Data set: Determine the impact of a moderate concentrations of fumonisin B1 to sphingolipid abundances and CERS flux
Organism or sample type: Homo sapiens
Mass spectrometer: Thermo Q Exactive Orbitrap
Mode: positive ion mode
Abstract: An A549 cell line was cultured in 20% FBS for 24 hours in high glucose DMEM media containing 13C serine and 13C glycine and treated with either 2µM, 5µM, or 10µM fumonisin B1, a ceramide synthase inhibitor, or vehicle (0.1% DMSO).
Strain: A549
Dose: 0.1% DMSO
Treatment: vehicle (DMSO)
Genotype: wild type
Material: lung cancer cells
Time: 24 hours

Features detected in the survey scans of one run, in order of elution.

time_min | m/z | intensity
10.75 | 797.531 | 1.8e5
10.75 | 675.591 | 1.8e5
10.75 | 366.373 | 1.5e6
10.75 | 551.504 | 9.0e5
10.75 | 605.551 | 2.4e5
10.75 | 748.548 | 2.0e5
10.75 | 515.544 | 1.9e5
10.75 | 567.554 | 1.9e5
10.75 | 512.531 | 1.8e5
10.75 | 914.575 | 1.8e5
10.75 | 690.187 | 1.8e5
10.75 | 794.534 | 1.6e5
10.76 | 791.307 | 1.5e6
10.76 | 823.297 | 5.7e5
10.76 | 573.522 | 5.0e5
10.76 | 796.263 | 4.9e5
10.76 | 933.547 | 3.6e5
10.76 | 551.540 | 2.6e5
10.76 | 787.532 | 2.4e5
10.76 | 533.529 | 1.7e5
10.76 | 912.569 | 1.5e5
10.77 | 568.566 | 5.3e5
10.77 | 811.559 | 3.0e5
10.77 | 728.295 | 2.6e5
10.78 | 739.522 | 1.6e6
10.78 | 880.592 | 1.1e6
10.78 | 552.507 | 4.2e5
10.78 | 714.279 | 3.6e5
10.78 | 926.666 | 2.1e5
10.78 | 731.306 | 1.7e5
10.78 | 637.519 | 1.7e5
10.78 | 535.509 | 1.6e5
10.79 | 873.549 | 9.4e5
10.79 | 912.596 | 9.2e5
10.79 | 895.531 | 8.6e5
10.79 | 549.524 | 7.3e5
10.79 | 566.550 | 5.4e5
10.79 | 695.443 | 3.7e5
10.79 | 736.527 | 3.7e5
10.79 | 531.514 | 3.3e5
10.79 | 841.555 | 2.6e5
10.79 | 638.608 | 1.9e5
10.79 | 711.475 | 1.8e5
10.80 | 623.386 | 6.4e5
10.80 | 740.509 | 4.6e5
10.80 | 796.585 | 1.8e5
10.80 | 934.579 | 1.8e5
10.80 | 976.833 | 1.8e5
10.80 | 621.582 | 1.8e5
10.80 | 692.466 | 1.6e5
10.81 | 810.528 | 1.2e6
10.81 | 835.520 | 9.2e5
10.81 | 650.512 | 8.1e5
10.81 | 737.502 | 3.7e5
10.81 | 736.512 | 3.3e5
10.81 | 644.389 | 3.2e5
10.81 | 748.572 | 3.1e5
10.81 | 825.538 | 3.1e5
10.81 | 750.504 | 2.8e5
10.81 | 832.509 | 2.8e5
10.81 | 664.468 | 2.5e5
10.81 | 741.528 | 1.9e5
10.81 | 760.302 | 1.9e5
10.81 | 708.554 | 1.7e5
10.82 | 806.554 | 1.3e6
10.82 | 845.554 | 5.3e5
10.82 | 593.339 | 3.7e5
10.82 | 771.528 | 3.3e5
10.82 | 750.564 | 2.4e5
10.82 | 798.529 | 2.3e5
10.82 | 862.580 | 2.2e5
10.82 | 867.536 | 1.8e5
10.82 | 799.520 | 1.6e5
10.82 | 709.609 | 1.4e6
10.82 | 666.428 | 1.1e6
10.82 | 801.538 | 1.0e6
10.82 | 739.506 | 7.8e5
10.82 | 772.302 | 6.0e5
10.82 | 790.312 | 4.2e5
10.82 | 585.524 | 4.1e5
10.82 | 858.280 | 2.8e5
10.82 | 619.566 | 2.2e5
10.82 | 537.277 | 1.7e5
10.83 | 881.512 | 4.0e5
10.83 | 756.554 | 4.0e5
10.83 | 1046.660 | 2.2e5
10.83 | 1547.158 | 1.9e5
10.83 | 734.510 | 1.6e5
10.84 | 789.538 | 1.6e6
10.84 | 777.538 | 8.1e5
10.84 | 883.531 | 8.0e5
10.84 | 807.558 | 6.3e5
10.84 | 469.365 | 4.5e5
10.84 | 688.528 | 4.4e5
10.84 | 800.589 | 1.9e5
10.84 | 1697.074 | 1.8e5
10.84 | 664.456 | 1.7e5
10.84 | 584.525 | 1.6e5
10.85 | 1024.679 | 5.7e5
10.85 | 786.529 | 4.0e5
10.85 | 664.491 | 2.8e5
10.85 | 875.504 | 2.4e5
10.85 | 824.301 | 2.1e5
10.86 | 729.526 | 1.6e6
10.86 | 627.362 | 1.0e6
10.86 | 668.465 | 9.8e5
10.86 | 861.551 | 7.3e5
10.86 | 1541.064 | 3.7e5
10.86 | 426.430 | 2.1e5
10.86 | 793.549 | 2.0e5
10.87 | 728.295 | 4.9e5
10.87 | 341.305 | 1.8e5
10.87 | 1565.061 | 1.6e5
10.88 | 1577.934 | 5.4e5
10.88 | 1212.803 | 5.0e5
10.88 | 800.462 | 3.1e5
10.88 | 899.564 | 3.1e5
10.88 | 891.301 | 2.7e5
10.88 | 921.547 | 2.4e5
10.88 | 550.491 | 2.3e5
10.88 | 798.486 | 2.2e5
10.89 | 907.610 | 9.6e5
10.89 | 639.535 | 8.2e5
10.89 | 1602.081 | 7.3e5
10.89 | 916.591 | 6.9e5
10.89 | 1599.915 | 4.9e5
10.89 | 1594.963 | 4.8e5
10.89 | 1624.066 | 3.1e5
10.89 | 1600.071 | 2.6e5
10.89 | 760.585 | 2.1e5
10.89 | 1263.830 | 2.1e5
10.89 | 780.967 | 1.9e5
10.89 | 579.590 | 1.8e5
10.89 | 789.471 | 1.5e6
10.89 | 769.549 | 9.3e5
10.89 | 657.235 | 7.4e5
10.89 | 888.596 | 4.7e5
10.89 | 1552.052 | 3.8e5
10.89 | 699.542 | 1.5e5
10.90 | 871.570 | 6.8e5
10.90 | 788.297 | 5.9e5
10.90 | 960.532 | 5.5e5
10.90 | 723.592 | 5.1e5
10.90 | 809.501 | 4.8e5
10.90 | 774.504 | 4.4e5
10.90 | 583.508 | 3.7e5
10.90 | 977.559 | 3.4e5
10.90 | 714.279 | 2.7e5
10.90 | 366.139 | 2.7e5
10.90 | 756.290 | 2.2e5
10.90 | 1554.072 | 1.6e5
10.91 | 1530.070 | 1.4e6
10.91 | 784.510 | 1.3e6
10.91 | 661.438 | 9.7e5
10.91 | 1527.060 | 7.7e5
10.91 | 721.585 | 4.5e5
10.91 | 805.323 | 2.2e5
10.91 | 625.595 | 2.2e5
10.91 | 730.255 | 2.1e5
10.92 | 611.540 | 6.3e5
10.92 | 1469.053 | 4.7e5
10.92 | 742.478 | 3.8e5
10.93 | 749.532 | 1.7e6
10.93 | 1514.065 | 8.7e5
10.93 | 736.491 | 4.9e5
10.93 | 1511.055 | 3.7e5
10.93 | 584.512 | 3.1e5
10.93 | 521.456 | 2.8e5
10.93 | 803.494 | 2.8e5
10.93 | 831.557 | 2.8e5
10.93 | 954.606 | 2.6e5
10.93 | 802.596 | 2.3e5
10.93 | 1536.045 | 2.1e5
10.93 | 559.494 | 1.7e5
10.94 | 758.286 | 1.8e6
10.94 | 771.514 | 1.6e6
10.94 | 924.270 | 9.2e5
10.94 | 676.527 | 5.0e5
10.94 | 662.475 | 4.6e5
10.94 | 1453.048 | 4.0e5
10.94 | 798.279 | 2.4e5
10.94 | 736.585 | 2.4e5
10.94 | 793.323 | 2.2e5
10.94 | 1408.038 | 2.2e5
10.95 | 930.607 | 1.7e6
10.95 | 902.577 | 1.1e6
10.95 | 1645.129 | 3.3e5
10.95 | 1567.079 | 3.1e5
10.95 | 738.543 | 2.2e5
10.95 | 783.564 | 1.8e5
10.95 | 977.837 | 1.6e5
10.96 | 711.541 | 1.1e6
10.96 | 1628.097 | 1.0e6
10.96 | 752.580 | 4.4e5
10.96 | 1625.082 | 3.7e5
10.96 | 339.289 | 3.0e5
10.96 | 334.186 | 2.5e5
10.96 | 1553.061 | 2.5e5
10.96 | 826.596 | 1.8e5
10.96 | 1760.178 | 1.7e5
10.96 | 814.604 | 1.1e6
10.96 | 892.591 | 3.9e5
10.96 | 800.520 | 3.0e5
10.96 | 454.108 | 2.7e5
10.96 | 858.280 | 2.4e5
10.96 | 565.519 | 2.4e5
10.96 | 1749.104 | 1.9e5
10.97 | 852.553 | 1.0e6
10.97 | 933.547 | 5.3e5
10.97 | 922.786 | 5.0e5
10.97 | 827.556 | 3.7e5
10.97 | 1556.085 | 3.4e5
10.97 | 1674.081 | 2.6e5
10.97 | 738.646 | 2.3e5
10.97 | 875.564 | 2.1e5
10.97 | 800.589 | 1.9e5
10.98 | 911.566 | 1.5e6
10.98 | 715.582 | 1.5e6
10.98 | 1593.089 | 3.3e5
10.98 | 1743.147 | 2.8e5
10.98 | 996.802 | 2.5e5
10.98 | 753.583 | 2.3e5
10.99 | 692.593 | 8.0e5
10.99 | 674.584 | 8.0e5
10.99 | 1815.148 | 4.9e5
10.99 | 594.486 | 3.6e5
10.99 | 1772.103 | 3.5e5
10.99 | 667.562 | 2.5e5
10.99 | 873.774 | 2.3e5
11.00 | 1652.095 | 1.9e6
11.00 | 719.569 | 1.4e6
11.00 | 1580.158 | 6.5e5
11.00 | 1649.085 | 6.4e5
11.00 | 794.554 | 6.2e5
11.00 | 1750.121 | 5.6e5
11.00 | 795.549 | 5.4e5
11.00 | 495.526 | 5.0e5
11.00 | 864.596 | 4.4e5
11.00 | 714.505 | 3.4e5
11.00 | 728.295 | 3.4e5
11.00 | 531.548 | 3.0e5
11.00 | 763.560 | 2.8e5
11.00 | 1576.117 | 2.7e5
11.01 | 1767.148 | 1.2e6
11.01 | 1692.133 | 1.0e6
11.01 | 1591.080 | 4.4e5
11.01 | 718.254 | 2.7e5
11.01 | 1785.181 | 2.4e5
11.01 | 512.531 | 2.2e5
11.02 | 807.582 | 5.6e5
11.02 | 2234.930 | 5.0e5
11.02 | 746.250 | 4.8e5
11.02 | 583.324 | 3.8e5
11.02 | 1796.104 | 2.0e6
11.02 | 828.553 | 1.6e6
11.02 | 716.522 | 1.5e6
11.02 | 836.544 | 1.5e6
11.02 | 1618.100 | 1.0e6
11.02 | 925.520 | 7.2e5
11.02 | 1677.106 | 7.1e5
11.02 | 2235.431 | 6.6e5
11.02 | 791.308 | 6.4e5
11.02 | 624.593 | 6.3e5
11.02 | 1792.653 | 5.8e5
11.02 | 735.570 | 4.9e5
11.02 | 874.275 | 4.4e5
11.02 | 517.447 | 4.2e5
11.02 | 869.554 | 3.9e5
11.02 | 447.346 | 3.8e5
11.02 | 603.293 | 3.8e5
11.02 | 923.789 | 3.7e5
11.02 | 532.465 | 3.5e5
11.02 | 931.529 | 3.4e5
11.02 | 796.552 | 3.1e5
11.02 | 756.290 | 3.0e5
11.02 | 927.821 | 3.0e5
11.02 | 2236.931 | 2.9e5
11.02 | 865.600 | 2.7e5
11.02 | 736.528 | 2.7e5
11.03 | 1726.112 | 1.6e6
11.03 | 341.305 | 1.1e6
11.03 | 952.833 | 6.1e5
11.03 | 607.566 | 4.1e5
11.03 | 891.301 | 3.8e5
11.03 | 876.802 | 3.4e5
11.03 | 972.801 | 3.2e5
11.03 | 561.561 | 3.1e5
11.03 | 1579.080 | 2.7e5
11.04 | 792.578 | 1.2e6
11.04 | 838.551 | 8.0e5
11.04 | 1696.165 | 5.5e5
11.04 | 1725.101 | 5.4e5
11.04 | 1723.097 | 3.7e5
11.04 | 1642.104 | 2.9e5
11.04 | 664.457 | 2.8e5
11.05 | 1699.100 | 8.1e5
11.05 | 692.334 | 7.9e5
11.05 | 654.258 | 7.2e5
11.05 | 1675.098 | 6.6e5
11.05 | 492.426 | 5.5e5
11.05 | 662.512 | 4.9e5
11.05 | 619.560 | 4.0e5
11.05 | 714.280 | 3.5e5
11.05 | 1656.113 | 2.7e5
11.05 | 1749.103 | 2.6e5
11.05 | 694.634 | 2.6e5
11.05 | 361.273 | 2.0e5
11.06 | 708.554 | 1.2e6
11.06 | 911.552 | 9.2e5
11.06 | 832.570 | 5.7e5
11.06 | 1619.103 | 5.2e5
11.06 | 714.543 | 4.7e5
11.06 | 926.817 | 4.3e5
11.06 | 776.520 | 4.2e5
11.06 | 953.836 | 3.5e5
11.06 | 820.569 | 2.9e5
11.06 | 1480.890 | 2.4e5
11.07 | 1606.100 | 9.9e5
11.07 | 650.306 | 9.6e5
11.07 | 1617.096 | 7.2e5
11.07 | 790.313 | 4.3e5
11.07 | 810.526 | 3.8e5
11.07 | 772.301 | 3.5e5
11.07 | 734.569 | 3.2e5
11.07 | 1581.090 | 3.2e5
11.07 | 790.579 | 2.9e5
11.07 | 976.833 | 2.2e5
11.08 | 1630.101 | 1.1e6
11.08 | 872.770 | 5.1e5
11.08 | 1603.091 | 3.9e5
11.08 | 736.585 | 3.4e5
11.08 | 1743.151 | 2.9e5
11.08 | 760.585 | 2.7e5
11.08 | 1456.909 | 1.5e5
11.08 | 1657.117 | 1.5e5
11.09 | 903.821 | 1.1e6
11.09 | 1724.097 | 7.0e5
11.09 | 1671.143 | 6.3e5
11.09 | 1627.090 | 6.0e5
11.09 | 824.761 | 5.8e5
11.09 | 834.526 | 5.1e5
11.09 | 858.279 | 5.0e5
11.09 | 876.290 | 5.0e5
11.09 | 861.536 | 3.6e5
11.09 | 694.480 | 2.7e5
11.09 | 563.540 | 2.5e5
11.09 | 615.535 | 1.7e6
11.09 | 759.337 | 1.6e6
11.09 | 789.574 | 4.9e5
11.09 | 851.565 | 4.3e5
11.09 | 1760.181 | 4.2e5
11.09 | 728.295 | 3.8e5
11.09 | 1666.109 | 3.5e5
11.10 | 688.491 | 8.3e5
11.10 | 760.201 | 4.4e5
11.10 | 1647.142 | 3.9e5
11.10 | 972.802 | 3.6e5
11.10 | 686.510 | 3.1e5
11.10 | 625.519 | 2.9e5
11.10 | 772.548 | 2.6e5
11.10 | 818.662 | 2.3e5
11.11 | 892.591 | 8.9e5
11.11 | 712.491 | 7.7e5
11.11 | 868.591 | 5.9e5
11.11 | 875.565 | 4.9e5
11.11 | 835.530 | 4.0e5
11.11 | 1690.110 | 3.4e5
11.11 | 897.547 | 3.3e5
11.11 | 954.841 | 1.7e5
11.11 | 931.852 | 1.6e5
11.12 | 715.575 | 1.3e6
11.12 | 879.581 | 6.1e5
11.12 | 750.564 | 4.8e5
11.12 | 1668.127 | 3.6e5
11.12 | 690.499 | 3.2e5
11.12 | 811.530 | 2.6e5
11.12 | 1730.133 | 2.3e5
11.12 | 844.585 | 2.0e5
11.13 | 913.581 | 1.8e6
11.13 | 826.559 | 6.6e5
11.13 | 821.565 | 4.8e5
11.13 | 738.543 | 2.9e5
11.13 | 1665.102 | 2.0e5
11.14 | 742.538 | 1.4e6
11.14 | 935.562 | 1.1e6
11.14 | 803.557 | 1.1e6
11.14 | 724.321 | 1.0e6
11.14 | 826.536 | 5.5e5
11.14 | 741.347 | 3.6e5
11.14 | 1594.101 | 3.6e5
11.14 | 547.472 | 3.5e5
11.14 | 559.494 | 3.0e5
11.14 | 760.265 | 2.9e5
11.14 | 873.774 | 2.1e5
11.14 | 749.544 | 2.1e5
11.14 | 726.544 | 2.0e5
11.14 | 890.613 | 1.7e5
11.15 | 753.524 | 1.1e6
11.15 | 801.536 | 7.2e5
11.15 | 758.286 | 7.1e5
